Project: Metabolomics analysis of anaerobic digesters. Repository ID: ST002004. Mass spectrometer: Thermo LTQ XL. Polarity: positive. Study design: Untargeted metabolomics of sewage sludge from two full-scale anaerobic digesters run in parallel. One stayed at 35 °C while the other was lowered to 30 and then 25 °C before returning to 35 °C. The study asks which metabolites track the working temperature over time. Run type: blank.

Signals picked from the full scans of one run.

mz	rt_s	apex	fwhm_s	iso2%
114.892	365	1.2e4	7	-
286.128	365	1.1e4	17	-
158.153	365	6.1e3	12	-
609.175	366	1.5e4	30	-
288.117	366	1.2e4	14	-
286.102	366	1.0e4	6	-
136.061	366	8.4e3	27	-
366.054	366	7.0e3	22	-
285.973	366	4.9e3	37	-
111.066	367	4.9e4	18	-
268.103	367	2.1e4	6	-
178.880	367	9.3e3	11	-
215.125	367	5.3e3	26	-
302.305	368	4.7e4	47	-
65.019	368	1.4e4	30	-
593.201	368	9.4e3	24	-
267.171	368	8.4e3	88	-
199.038	368	5.5e3	6	-
243.287	368	5.3e3	7	-
79.969	368	4.9e3	26	-
375.250	369	1.2e4	29	-
391.224	369	1.1e4	17	-
168.122	369	4.9e3	9	-
165.109	370	2.3e4	17	-
139.914	370	1.2e4	12	-
399.998	370	1.0e4	33	-
420.280	370	5.3e3	4	-
60.044	371	2.7e5	6	-
164.106	372	1.0e4	12	-
123.940	372	8.4e3	33	-
212.820	372	5.2e3	15	-
112.895	373	7.8e4	24	-
330.336	373	2.3e4	34	-
326.064	373	1.6e4	21	-
98.918	373	1.5e4	20	-
455.960	373	6.4e3	20	-
173.078	373	5.1e3	15	-
60.044	374	2.9e5	5	-
181.028	374	2.5e4	37	-
382.028	374	2.0e4	26	-
286.126	374	1.0e4	43	-
380.337	374	4.7e3	9	-
104.992	375	7.6e4	7	-
398.001	375	2.3e4	24	-
105.042	375	1.5e4	12	-
300.201	375	8.0e3	13	-
459.350	375	7.8e3	42	-
310.091	375	6.7e3	32	-
186.995	375	6.5e3	6	-
350.326	375	6.4e3	13	-
194.620	375	5.0e3	54	-
286.108	375	1.3e4	5	-
186.828	375	5.5e3	11	-
96.921	377	4.1e4	24	-
114.892	377	1.7e4	24	-
384.025	377	1.2e4	14	-
370.331	379	3.7e4	37	-
56.049	379	7.7e3	23	-
60.044	380	2.5e5	3	-
193.143	380	6.3e3	14	-
163.968	380	5.3e3	8	-
117.113	381	1.4e4	19	-
80.947	381	1.1e4	9	-
344.227	381	5.4e3	8	-
215.125	382	5.0e3	12	-
309.095	382	4.8e3	8	-
165.109	383	3.7e4	11	-
189.052	383	7.4e3	8	-
139.914	384	1.2e4	21	-
468.388	386	6.6e3	17	-
123.091	387	7.4e4	9	-
274.273	387	4.1e4	38	-
124.086	387	2.7e4	27	-
286.106	387	7.6e3	10	-
81.520	387	6.3e3	9	-
507.328	387	5.0e3	8	-
163.968	388	5.2e3	8	-
82.052	388	5.8e3	9	-
64.015	389	3.0e5	6	-
120.966	389	2.7e4	44	-
523.302	389	6.5e3	9	-
101.070	391	2.4e5	17	-
69.044	391	7.2e3	26	-
380.336	391	6.3e3	8	-
117.113	392	2.8e4	12	-
268.097	392	1.2e4	7	-
81.044	392	8.7e3	10	-
98.918	392	7.3e3	10	-
95.023	392	6.2e3	19	-
155.153	392	5.9e3	5	-
165.109	393	5.9e4	13	-
435.250	393	1.3e4	27	-
217.104	393	9.2e3	31	-
556.440	393	5.1e3	8	-
269.099	393	4.9e3	9	-
60.044	394	3.4e5	18	-
146.093	394	1.0e4	14	-
420.279	394	5.7e3	18	-
288.117	395	7.2e3	21	-
104.992	396	2.0e4	16	-
114.893	396	7.7e3	15	-
164.079	396	5.6e3	21	-
146.094	396	4.9e3	7	-
443.334	396	4.8e3	29	-
81.987	397	1.3e4	29	-
61.047	398	7.7e3	34	-
79.989	399	3.2e5	8	-
344.227	399	6.1e3	37	-
153.063	399	5.9e3	16	-
178.880	399	5.6e3	8	-
326.378	399	4.7e3	7	-
382.028	399	1.5e4	12	-
391.224	399	1.1e4	9	-
225.134	399	7.7e3	16	-
178.125	399	7.4e3	32	-
239.148	399	7.3e3	12	-
286.106	400	7.5e3	25	-
118.086	401	8.1e4	38	-
502.372	401	1.9e4	149	-
124.094	401	9.1e3	7	-
503.334	401	6.1e3	7	-
101.070	402	2.8e5	11	-
458.346	402	2.9e4	76	-
124.086	402	2.3e4	23	-
153.089	402	2.2e4	65	-
288.252	402	8.7e3	16	-
204.141	402	8.3e3	15	-
172.152	402	7.0e3	30	-
60.044	403	3.3e5	7	-
74.096	403	8.0e4	55	-
165.109	403	7.5e4	7	-
406.202	404	2.2e5	23	4
114.091	404	1.2e4	5	-
268.098	406	8.3e3	10	-
523.302	406	7.3e3	44	-
412.324	406	4.9e3	39	-
60.044	407	3.3e5	12	-
101.070	407	3.1e5	5	-
64.015	407	2.6e5	15	-
117.113	407	2.9e4	17	-
158.153	407	5.9e3	18	-
432.280	407	5.1e3	7	-
79.989	408	2.7e5	4	-
95.060	408	7.0e3	28	-
123.940	408	5.6e3	6	-
388.253	409	7.8e3	37	-
155.154	409	4.8e3	14	-
165.109	410	9.2e4	9	-
114.091	410	1.6e4	64	-
95.024	410	7.4e3	22	-
507.328	410	6.0e3	9	-
79.989	411	3.1e5	7	-
359.371	411	1.4e4	28	-
329.324	411	1.1e4	8	-
146.093	411	9.9e3	9	-
199.038	411	5.6e3	8	-
164.106	412	2.6e4	10	-
268.102	412	1.1e4	14	-
290.268	413	2.2e4	22	-
79.029	413	8.8e3	12	-
546.399	413	7.0e3	26	-
146.099	413	5.8e3	16	-
375.250	414	6.6e3	8	-
150.094	414	5.0e3	6	-
104.992	415	1.3e4	5	-
242.284	416	2.9e5	16	-
286.108	416	1.2e4	13	-
164.099	416	6.3e3	24	-
60.045	416	5.3e3	9	-
79.989	417	3.0e5	5	-
356.352	417	3.3e4	32	-
346.331	417	7.7e3	39	-
304.299	417	7.2e3	17	-
82.970	417	7.0e3	87	-
60.044	418	3.3e5	9	-
300.289	418	7.4e3	30	-
326.305	418	7.3e3	16	-
268.132	418	6.4e3	9	-
384.025	418	6.3e3	23	-
354.336	418	5.2e3	13	-
77.071	418	4.8e3	9	-
274.273	419	1.9e5	23	-
328.320	420	4.2e4	34	-
96.921	420	1.4e4	48	-
325.072	420	1.1e4	16	-
391.284	420	9.0e3	33	-
286.120	420	8.1e3	17	-
357.355	420	7.8e3	30	-
56.049	420	7.2e3	15	-
81.044	420	7.1e3	7	-
164.122	420	5.2e3	10	-
123.091	421	1.7e5	32	-
117.113	421	3.5e4	29	-
609.175	421	9.9e3	28	-
272.258	421	5.7e3	10	-
79.989	422	2.9e5	4	-
330.336	422	6.2e4	25	-
358.367	422	5.5e4	25	-
368.424	422	1.3e4	11	-
399.357	422	8.8e3	17	-
212.118	422	6.7e3	22	-
82.052	422	6.4e3	46	-
291.272	422	5.0e3	10	-
503.375	422	4.8e3	7	-
303.308	423	2.1e4	20	-
326.068	423	8.4e3	26	-
432.279	423	5.3e3	11	-
164.106	423	3.5e4	13	-
344.315	423	7.9e3	19	-
130.158	424	1.5e5	12	-
302.305	425	1.1e5	24	-
118.086	425	1.1e5	42	-
165.109	425	1.0e5	13	-
373.350	425	1.7e4	29	-
267.171	425	8.8e3	19	-
225.134	425	8.5e3	24	-
105.042	425	7.8e3	15	-
420.279	425	6.2e3	30	-
289.113	425	6.0e3	13	-
476.306	425	5.2e3	6	-
60.044	426	3.6e5	8	-
123.091	426	2.4e5	7	-
166.106	426	6.6e4	31	-
81.987	426	1.4e4	21	-
309.098	426	7.7e3	10	-
81.044	426	6.9e3	14	-
79.989	427	3.2e5	8	-
64.015	427	2.6e5	16	-
287.116	427	8.0e4	16	-
260.221	427	1.7e4	27	-
316.320	427	1.3e4	20	-
325.072	427	9.8e3	18	-
199.188	427	5.2e3	8	-
60.044	429	3.3e5	5	-
88.075	429	1.2e5	77	-
165.115	429	8.0e3	10	-
372.347	430	7.0e4	27	-
262.201	430	2.4e4	20	-
370.331	431	5.8e4	26	-
146.094	431	8.6e3	7	-
105.042	431	6.4e3	15	-
81.988	432	1.2e4	10	-
286.310	432	6.6e3	8	-
371.298	432	5.9e3	7	-
371.334	433	1.8e4	20	-
455.347	433	1.3e4	5	-
214.252	433	1.0e4	10	-
155.087	433	1.0e4	7	-
378.321	433	9.4e3	39	-
411.321	434	1.5e4	29	-
95.060	434	5.7e3	7	-
172.152	434	5.5e3	14	-
79.989	435	3.0e5	10	-
123.091	435	2.9e5	10	-
64.015	435	2.9e5	10	-
120.966	435	1.2e4	10	-
104.106	435	6.5e3	24	-
443.334	435	5.2e3	4	-
286.121	436	1.2e4	23	-
230.247	437	2.0e4	6	-
225.134	437	8.4e3	17	-
95.024	437	7.5e3	28	-
104.992	438	1.4e4	17	-
178.125	438	1.2e4	26	-
251.185	438	5.8e3	6	-
102.068	438	5.7e3	10	-
59.073	438	5.4e3	6	-
438.379	439	9.2e3	17	-
326.304	439	9.1e3	15	-
217.104	439	8.8e3	48	-
388.253	439	4.9e3	6	-
258.278	440	1.0e4	24	-
167.110	440	7.8e3	27	-
158.012	440	6.1e3	5	-
302.268	440	4.9e3	9	-
261.130	441	6.2e3	16	-
288.253	443	1.9e4	14	-
150.094	443	7.2e3	27	-
60.057	443	6.7e3	24	-
98.918	443	5.9e3	22	-
59.067	443	5.0e3	10	-
274.237	444	2.2e4	25	-
286.107	444	1.4e4	17	-
146.095	444	7.4e3	7	-
523.302	444	5.9e3	8	-
194.617	444	5.9e3	31	-
394.352	444	5.7e3	18	-
59.053	444	4.8e3	16	-
123.091	444	3.4e5	12	-
79.989	444	3.1e5	5	-
165.109	444	1.7e5	28	-
193.143	444	6.5e3	12	-
286.237	446	7.0e3	14	-
397.293	446	5.9e3	5	-
273.167	446	5.2e3	9	-
130.159	447	3.1e5	10	-
81.987	447	1.8e4	9	-
120.966	447	1.3e4	4	-
194.117	447	5.8e3	7	-
378.321	447	5.0e3	6	-
399.358	448	2.4e4	9	-
419.276	448	2.3e4	39	-
131.162	448	1.3e4	20	-
83.060	448	7.7e3	11	-
64.015	449	3.0e5	14	-
400.360	449	1.2e4	5	-
164.079	449	1.1e4	31	-
112.895	450	2.0e4	25	-
457.410	450	1.1e4	8	-
164.096	450	6.0e3	12	-
74.096	452	9.3e4	33	-
111.066	452	1.4e4	12	-
146.099	452	1.0e4	32	-
288.117	452	9.8e3	50	-
609.175	452	7.9e3	15	-
151.096	452	6.0e3	34	-
164.116	453	2.0e4	10	-
104.107	453	7.7e3	40	-
390.356	453	7.2e3	6	-
286.098	453	6.8e3	11	-
359.232	453	5.7e3	7	-
326.066	454	9.6e3	16	-
59.061	454	7.8e3	15	-
56.049	454	5.8e3	20	-
101.056	454	4.9e3	10	-
64.015	454	3.2e5	6	-
176.139	454	4.5e4	63	-
232.190	454	1.3e4	14	-
146.980	454	7.2e3	18	-
289.113	454	6.7e3	9	-
79.029	454	6.4e3	18	-
309.098	454	5.8e3	9	-
117.113	455	3.4e4	48	-
260.221	455	1.7e4	25	-
199.188	455	5.3e3	8	-
120.966	457	1.2e4	6	-
59.059	458	1.5e4	6	-
164.095	459	9.4e3	20	-
172.152	459	6.7e3	12	-
124.094	460	1.8e4	33	-
197.164	460	1.1e4	13	-
164.123	460	7.0e3	7	-
165.965	460	6.5e3	20	-
165.109	461	2.0e5	7	-
104.992	461	1.9e4	17	-
81.987	461	1.6e4	19	-
507.328	461	8.1e3	21	-
267.172	462	7.7e3	15	-
97.076	462	5.6e3	11	-
343.294	463	6.9e3	11	-
153.063	463	6.0e3	5	-
325.072	464	1.2e4	39	-
438.378	464	7.2e3	8	-
155.154	464	3.9e4	9	-
309.099	464	7.9e3	12	-
287.116	465	9.8e4	28	-
146.093	465	2.0e4	16	-
407.205	465	7.5e3	15	-
269.099	465	5.8e3	8	-
101.069	466	2.6e4	4	-
83.060	466	8.3e3	19	-
264.216	466	7.9e3	8	-
268.098	467	1.5e4	12	-
164.171	468	1.5e4	84	-
171.068	468	7.9e3	13	-
165.109	469	1.9e5	10	-
120.966	469	3.2e4	35	-
218.033	469	8.9e3	6	-
164.106	470	4.6e4	19	-
286.106	470	1.3e4	29	-
449.216	470	8.9e3	28	-
242.087	470	6.1e3	17	-
64.015	471	2.9e5	8	-
111.091	471	1.6e4	18	-
435.250	471	1.2e4	18	-
281.188	471	5.9e3	24	-
81.988	472	1.9e4	5	-
164.120	472	1.1e4	10	-
212.086	472	1.1e4	64	-
111.066	472	6.7e3	8	-
268.097	473	2.1e4	14	-
202.180	473	1.4e4	37	-
95.024	473	5.8e3	5	-
165.113	473	3.1e5	95	-
217.104	473	7.0e3	11	-
309.098	473	5.9e3	5	-
155.087	473	5.8e3	10	-
146.153	473	5.0e3	5	-
166.106	474	1.2e5	82	-
114.091	474	1.6e4	91	-
81.987	474	1.2e4	7	-
172.152	474	6.6e3	5	-
310.092	474	6.1e3	6	-
286.122	475	1.1e4	8	-
225.134	475	9.3e3	25	-
263.178	475	8.1e3	40	-
178.125	476	1.6e4	19	-
286.106	476	1.6e4	32	-
523.302	476	9.6e3	8	-
438.378	476	7.5e3	14	-
